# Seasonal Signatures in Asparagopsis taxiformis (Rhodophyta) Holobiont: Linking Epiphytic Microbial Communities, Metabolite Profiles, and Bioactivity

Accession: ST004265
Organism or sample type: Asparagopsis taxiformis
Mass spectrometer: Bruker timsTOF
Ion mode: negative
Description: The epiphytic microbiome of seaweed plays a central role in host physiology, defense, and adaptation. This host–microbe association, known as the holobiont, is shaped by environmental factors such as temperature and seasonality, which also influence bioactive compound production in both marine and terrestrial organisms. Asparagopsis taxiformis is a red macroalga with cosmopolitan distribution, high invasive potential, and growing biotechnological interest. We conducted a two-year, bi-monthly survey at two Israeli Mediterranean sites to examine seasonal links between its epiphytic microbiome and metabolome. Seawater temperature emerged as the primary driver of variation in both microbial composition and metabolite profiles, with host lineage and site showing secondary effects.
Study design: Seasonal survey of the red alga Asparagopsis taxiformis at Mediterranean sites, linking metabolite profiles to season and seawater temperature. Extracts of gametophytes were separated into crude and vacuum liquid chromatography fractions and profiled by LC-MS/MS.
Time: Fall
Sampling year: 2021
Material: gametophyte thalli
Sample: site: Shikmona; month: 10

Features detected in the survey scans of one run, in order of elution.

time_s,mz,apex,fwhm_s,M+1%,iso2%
283,428.748,1.7e3,17,-,-
283,390.746,1.7e3,7,-,-
284,304.831,7.0e3,13,-,-
284,344.844,2.2e3,11,-,-
284,472.670,2.1e3,5,-,-
284,388.748,1.6e3,10,-,-
284,151.040,1.4e3,11,-,-
284,496.756,1.4e3,13,-,-
285,260.842,1.7e3,17,-,-
285,434.754,1.5e3,8,-,-
287,124.988,2.4e3,10,-,-
287,494.757,2.3e3,13,-,-
287,456.744,1.9e3,7,-,-
287,452.747,1.7e3,9,-,-
287,256.845,1.6e3,11,-,-
287,100.986,1.3e3,5,-,-
288,454.745,3.9e3,10,-,-
288,294.906,2.9e3,28,-,-
288,492.760,2.6e3,11,-,-
288,242.176,2.4e3,7,-,-
289,542.676,1.9e3,7,-,-
289,118.912,1.7e3,137,-,-
290,227.129,1.9e3,7,-,-
290,589.614,1.9e3,29,-,-
290,538.679,1.8e3,10,-,-
290,408.811,1.3e3,5,-,-
291,120.910,1.8e3,124,-,-
292,253.144,5.8e3,12,-,-
292,299.168,1.9e3,11,-,-
292,195.139,1.5e3,7,-,-
292,536.660,1.3e3,7,-,-
294,410.854,2.8e3,15,-,-
294,374.752,1.5e3,12,-,-
294,250.753,1.4e3,11,-,-
295,324.727,7.0e3,18,-,-
295,332.719,2.3e3,25,-,-
295,116.893,1.8e3,16,-,-
295,144.965,1.8e3,292,-,-
295,372.753,1.8e3,12,-,-
295,593.610,1.7e3,24,-,-
295,412.852,1.3e3,11,-,-
295,526.667,1.2e3,6,-,-
296,591.611,2.7e3,29,-,-
296,224.056,1.4e3,7,-,-
297,100.986,1.3e3,12,-,-
297,276.818,1.1e3,9,-,-
297,312.935,1.1e3,14,-,-
298,476.783,1.8e3,23,-,-
298,664.532,1.6e3,8,-,-
300,344.918,2.4e3,10,-,-
300,556.675,2.0e3,13,-,-
300,142.917,1.9e3,61,-,-
300,317.179,1.8e3,9,-,-
300,500.683,1.5e3,12,-,-
300,508.774,1.4e3,9,-,-
301,580.610,6.9e3,12,-,-
301,582.608,6.1e3,13,-,-
301,584.606,3.4e3,14,-,-
301,578.611,3.1e3,13,-,-
301,154.124,1.8e3,5,-,-
301,554.678,1.8e3,9,-,-
301,660.535,1.5e3,8,-,-
301,600.618,1.2e3,8,-,-
302,662.533,2.1e3,11,-,-
302,614.714,1.8e3,18,-,-
302,574.684,1.8e3,18,-,-
302,558.672,1.7e3,10,-,-
302,506.776,1.5e3,20,-,-
302,598.620,1.2e3,8,-,-
304,472.753,4.7e3,9,-,-
304,470.754,3.5e3,10,-,-
304,474.750,2.7e3,10,-,-
304,454.677,2.5e3,16,-,-
304,474.785,2.1e3,31,-,-
304,378.829,1.8e3,12,-,-
305,460.671,6.3e3,14,-,-
305,334.757,4.5e3,16,-,-
305,336.755,1.9e3,13,-,-
305,368.745,1.7e3,48,-,-
305,380.844,1.5e3,30,-,-
306,332.759,5.0e3,16,-,-
306,162.901,1.5e3,13,-,-
306,376.831,1.5e3,5,-,-
306,300.918,1.4e3,8,-,-
306,298.920,1.2e3,13,-,-
308,444.758,5.7e3,11,-,-
308,442.759,5.5e3,8,-,-
308,562.599,4.9e3,10,-,-
308,560.601,2.7e3,9,-,-
308,368.844,2.2e3,38,-,-
308,330.761,1.6e3,14,-,-
308,366.846,1.5e3,5,-,-
308,341.215,1.4e3,8,-,-
309,564.597,4.8e3,10,-,-
309,566.594,2.4e3,8,-,-
309,251.129,2.0e3,5,-,-
309,440.761,2.0e3,9,-,-
309,103.004,1.9e3,22,-,-
309,370.842,1.3e3,5,-,-
310,628.595,2.5e3,14,-,-
310,299.044,2.2e3,33,-,-
310,286.738,1.7e3,37,-,-
310,626.597,1.6e3,9,-,-
311,500.749,2.7e3,28,-,-
311,171.103,1.9e3,8,-,-
311,390.683,1.8e3,33,-,-
311,630.594,1.8e3,9,-,-
311,544.691,1.3e3,8,-,-
311,140.978,1.2e3,8,-,-
313,554.693,6.8e3,9,-,-
313,556.691,4.7e3,10,-,-
313,552.696,4.2e3,10,-,-
313,436.806,1.7e3,8,-,-
313,229.145,1.6e3,8,-,-
313,438.805,1.5e3,10,-,-
313,274.821,1.5e3,21,-,-
314,230.831,5.0e3,30,-,-
314,386.918,4.2e3,9,-,-
314,384.920,4.0e3,8,-,-
314,558.688,3.1e3,11,-,-
314,140.919,1.8e3,45,-,-
314,282.909,1.8e3,13,-,-
314,246.826,1.6e3,20,-,-
314,550.767,1.5e3,10,-,-
315,498.751,2.5e3,26,-,-
315,496.688,2.5e3,28,-,-
315,329.233,2.1e3,24,-,-
315,308.759,2.0e3,26,-,-
315,600.682,1.9e3,16,-,-
315,602.680,1.9e3,9,-,-
315,352.849,1.8e3,8,-,-
315,496.753,1.5e3,14,-,-
317,317.216,3.2e3,14,-,-
317,574.702,2.5e3,7,-,-
317,310.757,2.0e3,26,-,-
317,516.679,1.8e3,12,-,-
318,538.679,3.6e3,8,-,-
318,307.155,3.6e3,8,-,-
318,209.155,2.4e3,7,-,-
318,392.682,1.6e3,20,-,-
318,388.685,1.4e3,21,-,-
319,226.834,5.6e3,30,-,-
319,356.934,4.0e3,9,-,-
319,360.931,3.6e3,9,-,-
319,360.956,3.0e3,8,-,-
319,432.694,2.8e3,31,-,-
319,261.059,2.6e3,33,-,-
319,390.747,2.4e3,13,-,-
319,598.671,1.4e3,8,-,-
321,362.955,3.5e3,8,-,-
321,620.808,3.2e3,7,-,-
321,622.807,2.9e3,7,-,-
321,221.067,2.8e3,33,-,-
321,514.681,1.6e3,14,-,-
322,208.062,4.9e3,9,-,-
322,371.678,4.9e3,33,-,-
322,428.761,4.1e3,7,-,-
322,434.755,4.0e3,8,-,-
322,434.691,2.1e3,30,-,-
322,430.695,1.5e3,23,-,-
322,377.237,1.3e3,5,-,-
323,512.684,1.4e3,7,-,-
325,408.942,3.7e3,7,-,-
325,442.863,2.7e3,9,-,-
325,498.126,2.6e3,7,-,-
325,623.518,2.1e3,7,-,-
325,625.516,1.9e3,7,-,-
326,636.600,6.7e3,8,-,-
326,638.598,6.1e3,8,-,-
326,318.761,6.0e3,62,-,-
326,484.688,6.0e3,5,-,-
326,486.686,4.1e3,8,-,-
326,634.603,4.0e3,11,-,-
326,640.596,3.5e3,8,-,-
326,476.764,3.0e3,17,-,-
326,438.867,2.8e3,13,-,-
326,440.181,2.7e3,7,-,-
326,500.124,2.4e3,8,-,-
326,478.762,2.3e3,7,-,-
326,241.087,1.7e3,8,-,-
327,440.865,4.9e3,13,-,-
327,550.784,3.2e3,7,-,-
327,548.786,3.0e3,9,-,-
327,590.779,2.6e3,7,-,-
327,588.781,2.4e3,7,-,-
327,414.747,2.1e3,5,-,-
327,412.749,1.9e3,7,-,-
327,187.025,1.8e3,9,-,-
327,312.769,1.8e3,7,-,-
327,424.668,1.7e3,7,-,-
329,484.672,6.1e3,9,-,-
329,480.676,5.3e3,9,-,-
329,558.674,2.5e3,23,-,-
329,560.669,1.7e3,6,-,-
330,268.828,5.3e3,10,-,-
330,315.158,4.2e3,7,-,-
330,266.830,3.4e3,8,-,-
330,270.826,2.6e3,9,-,-
330,566.595,2.5e3,19,-,-
331,448.752,7.0e3,9,-,-
